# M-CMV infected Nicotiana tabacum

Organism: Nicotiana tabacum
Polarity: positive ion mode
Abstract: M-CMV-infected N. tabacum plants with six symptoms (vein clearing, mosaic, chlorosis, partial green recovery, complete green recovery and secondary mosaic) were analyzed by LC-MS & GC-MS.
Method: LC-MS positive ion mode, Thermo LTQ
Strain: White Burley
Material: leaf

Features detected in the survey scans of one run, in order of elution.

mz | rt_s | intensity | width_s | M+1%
191.2 | 311 | 9.4e3 | 3 | -
238.2 | 311 | 9.3e3 | 3 | -
755.5 | 311 | 9.1e3 | 6 | -
390.6 | 311 | 9.1e3 | 4 | -
375.4 | 312 | 3.9e4 | 5 | -
464.3 | 312 | 3.0e4 | 2 | 35
326.2 | 312 | 2.7e4 | 2 | -
529.6 | 312 | 2.5e4 | 3 | -
295.2 | 312 | 2.5e4 | 3 | -
229.2 | 312 | 2.4e4 | 3 | -
368.5 | 312 | 2.3e4 | 2 | -
179.4 | 312 | 2.0e4 | 3 | -
243.3 | 312 | 1.4e4 | 4 | -
903.7 | 312 | 1.1e4 | 9 | -
463.2 | 312 | 9.6e3 | 3 | -
249.3 | 312 | 3.5e4 | 3 | -
310.3 | 312 | 2.9e4 | 2 | -
489.4 | 312 | 2.7e4 | 2 | -
265.3 | 312 | 2.1e4 | 2 | -
263.4 | 312 | 1.9e4 | 3 | -
484.5 | 312 | 1.9e4 | 4 | -
315.3 | 312 | 1.8e4 | 3 | -
485.3 | 312 | 1.6e4 | 25 | -
761.6 | 312 | 1.3e4 | 3 | -
260.2 | 312 | 1.1e4 | 3 | -
717.6 | 313 | 1.3e4 | 4 | -
760.6 | 313 | 1.2e4 | 9 | -
264.3 | 313 | 1.0e4 | 3 | -
578.7 | 313 | 9.9e3 | 2 | -
873.0 | 313 | 9.8e3 | 3 | -
981.0 | 314 | 4.6e4 | 2 | 58
354.3 | 314 | 4.1e4 | 2 | -
374.2 | 314 | 2.6e4 | 3 | -
794.7 | 314 | 2.3e4 | 2 | -
321.3 | 314 | 2.2e4 | 5 | -
882.8 | 314 | 1.8e4 | 4 | -
863.2 | 314 | 1.6e4 | 3 | 66
675.6 | 314 | 1.5e4 | 7 | -
906.3 | 314 | 1.5e4 | 3 | -
979.0 | 314 | 1.4e4 | 2 | -
726.4 | 314 | 1.4e4 | 2 | -
884.2 | 314 | 1.3e4 | 5 | -
739.4 | 314 | 1.1e4 | 3 | -
731.8 | 314 | 9.3e3 | 7 | -
379.4 | 314 | 2.6e4 | 3 | -
369.5 | 314 | 2.5e4 | 2 | -
396.5 | 314 | 1.2e4 | 3 | -
787.5 | 314 | 1.1e4 | 3 | -
344.4 | 314 | 3.0e4 | 3 | -
362.3 | 314 | 2.1e4 | 3 | -
363.4 | 314 | 1.5e4 | 3 | -
456.5 | 314 | 1.4e4 | 4 | -
817.4 | 314 | 1.0e4 | 4 | -
645.6 | 315 | 4.8e4 | 4 | -
330.2 | 315 | 3.5e4 | 2 | -
623.9 | 315 | 2.3e4 | 4 | -
767.9 | 315 | 2.1e4 | 5 | -
437.5 | 315 | 2.0e4 | 2 | -
907.9 | 315 | 1.6e4 | 7 | -
262.3 | 315 | 1.6e4 | 8 | -
160.2 | 315 | 1.5e4 | 5 | -
425.3 | 315 | 9.8e3 | 4 | -
952.8 | 315 | 9.4e3 | 5 | -
295.6 | 315 | 3.9e4 | 3 | -
294.2 | 315 | 3.6e4 | 2 | -
277.3 | 315 | 2.4e4 | 2 | -
293.3 | 315 | 2.2e4 | 2 | -
896.0 | 315 | 1.2e4 | 4 | -
779.7 | 315 | 1.1e4 | 5 | -
359.4 | 316 | 2.5e4 | 4 | -
666.6 | 316 | 2.4e4 | 3 | -
881.2 | 316 | 2.1e4 | 10 | -
665.8 | 316 | 1.3e4 | 4 | -
759.6 | 316 | 1.2e4 | 4 | -
889.7 | 316 | 1.2e4 | 11 | -
857.4 | 316 | 1.1e4 | 3 | -
725.4 | 316 | 1.0e4 | 5 | -
190.2 | 316 | 9.6e3 | 8 | -
667.3 | 316 | 5.0e4 | 3 | -
478.3 | 316 | 4.5e4 | 1 | 20
306.3 | 316 | 3.0e4 | 2 | -
483.5 | 316 | 2.5e4 | 2 | -
278.5 | 316 | 2.4e4 | 2 | -
769.4 | 316 | 2.3e4 | 4 | 68
739.1 | 316 | 2.0e4 | 2 | -
879.7 | 316 | 1.8e4 | 4 | -
661.9 | 316 | 1.7e4 | 1 | -
911.2 | 316 | 1.4e4 | 3 | -
856.7 | 316 | 1.3e4 | 5 | -
913.9 | 316 | 9.2e3 | 9 | -
384.2 | 316 | 4.7e4 | 3 | 28
773.8 | 316 | 3.2e4 | 11 | 47
883.3 | 316 | 1.3e4 | 3 | -
852.7 | 316 | 9.4e3 | 7 | -
635.5 | 316 | 9.3e3 | 7 | -
923.2 | 316 | 9.1e3 | 4 | -
839.7 | 317 | 1.6e4 | 2 | -
429.4 | 317 | 1.5e4 | 2 | -
827.6 | 317 | 9.9e3 | 3 | -
95.4 | 317 | 4.2e4 | 4 | -
880.5 | 317 | 2.6e4 | 3 | -
491.6 | 317 | 2.2e4 | 2 | 48
723.8 | 317 | 1.9e4 | 3 | -
122.9 | 317 | 1.8e4 | 9 | -
888.7 | 317 | 1.4e4 | 6 | -
857.7 | 317 | 1.2e4 | 4 | -
162.4 | 317 | 1.1e4 | 3 | -
536.5 | 317 | 1.1e4 | 5 | -
790.8 | 317 | 1.1e4 | 9 | -
86.4 | 318 | 4.8e4 | 5 | -
338.4 | 318 | 3.3e4 | 6 | -
389.5 | 318 | 2.5e4 | 4 | -
527.8 | 318 | 2.1e4 | 2 | -
497.5 | 318 | 1.9e4 | 3 | -
723.2 | 318 | 1.6e4 | 2 | -
717.8 | 318 | 1.3e4 | 4 | -
390.4 | 318 | 1.2e4 | 6 | -
230.2 | 318 | 1.1e4 | 16 | -
157.1 | 318 | 1.0e4 | 4 | -
920.1 | 318 | 9.4e3 | 2 | -
706.9 | 318 | 2.0e4 | 2 | -
267.3 | 318 | 1.4e4 | 8 | -
902.9 | 318 | 1.3e4 | 7 | -
899.6 | 318 | 1.0e4 | 5 | -
866.0 | 318 | 9.2e3 | 5 | -
743.5 | 319 | 4.0e4 | 3 | 39
328.3 | 319 | 2.3e4 | 4 | -
555.4 | 319 | 1.8e4 | 3 | -
649.5 | 319 | 1.2e4 | 2 | -
417.4 | 319 | 1.1e4 | 2 | -
601.4 | 319 | 4.9e4 | 2 | 46
583.4 | 319 | 3.3e4 | 2 | -
605.7 | 319 | 1.1e4 | 10 | -
981.8 | 319 | 1.1e4 | 5 | 81
327.3 | 319 | 5.1e4 | 3 | -
572.6 | 319 | 5.0e4 | 2 | -
149.1 | 319 | 4.3e4 | 2 | -
325.4 | 319 | 4.2e4 | 2 | -
322.5 | 319 | 3.7e4 | 3 | -
317.4 | 319 | 2.9e4 | 2 | -
995.0 | 319 | 2.7e4 | 3 | 50
571.0 | 319 | 1.6e4 | 2 | -
571.8 | 319 | 1.3e4 | 3 | -
313.3 | 319 | 1.3e4 | 9 | -
492.3 | 319 | 1.3e4 | 5 | -
883.6 | 319 | 1.3e4 | 7 | -
648.9 | 319 | 1.1e4 | 5 | -
380.4 | 319 | 1.1e4 | 6 | -
660.8 | 319 | 1.0e4 | 6 | -
294.7 | 320 | 3.4e4 | 6 | -
687.6 | 320 | 2.0e4 | 2 | 53
315.4 | 320 | 2.0e4 | 3 | -
613.0 | 320 | 1.3e4 | 2 | -
906.0 | 320 | 1.3e4 | 10 | -
599.4 | 320 | 1.0e4 | 5 | -
614.0 | 320 | 1.0e4 | 3 | -
919.7 | 320 | 1.0e4 | 11 | -
770.8 | 320 | 1.2e4 | 3 | -
329.4 | 321 | 5.1e4 | 2 | -
673.6 | 321 | 4.2e4 | 2 | -
832.7 | 321 | 2.8e4 | 3 | -
306.3 | 321 | 2.5e4 | 2 | -
885.9 | 321 | 2.5e4 | 5 | -
206.1 | 321 | 2.4e4 | 2 | -
668.3 | 321 | 1.9e4 | 3 | -
760.2 | 321 | 1.8e4 | 4 | -
862.7 | 321 | 1.8e4 | 9 | -
595.4 | 321 | 1.5e4 | 4 | -
855.8 | 321 | 1.4e4 | 7 | -
905.1 | 321 | 1.1e4 | 7 | -
373.4 | 321 | 1.1e4 | 7 | -
715.6 | 321 | 1.0e4 | 2 | -
865.6 | 321 | 9.9e3 | 3 | -
399.3 | 321 | 4.5e4 | 4 | -
601.5 | 321 | 3.3e4 | 2 | -
347.4 | 321 | 1.8e4 | 2 | -
775.9 | 321 | 1.3e4 | 14 | -
921.4 | 321 | 1.1e4 | 5 | -
285.3 | 321 | 1.1e4 | 9 | -
859.7 | 321 | 1.0e4 | 13 | -
352.3 | 321 | 1.0e4 | 8 | -
584.6 | 321 | 9.6e3 | 4 | -
550.9 | 321 | 4.1e4 | 1 | 34
421.4 | 321 | 3.9e4 | 1 | -
639.7 | 321 | 2.4e4 | 6 | 41
400.4 | 321 | 2.2e4 | 3 | -
641.7 | 321 | 2.0e4 | 3 | -
552.6 | 321 | 1.3e4 | 5 | -
732.8 | 321 | 9.6e3 | 4 | -
643.7 | 322 | 1.5e4 | 18 | -
762.2 | 322 | 1.2e4 | 5 | -
794.2 | 322 | 1.1e4 | 6 | -
737.7 | 322 | 9.8e3 | 3 | -
707.8 | 322 | 9.6e3 | 3 | -
200.2 | 322 | 2.7e4 | 3 | -
276.3 | 322 | 1.2e4 | 11 | -
160.3 | 322 | 9.8e3 | 3 | -
322.3 | 323 | 3.9e4 | 4 | -
760.7 | 323 | 1.3e4 | 4 | -
394.5 | 323 | 1.3e4 | 5 | -
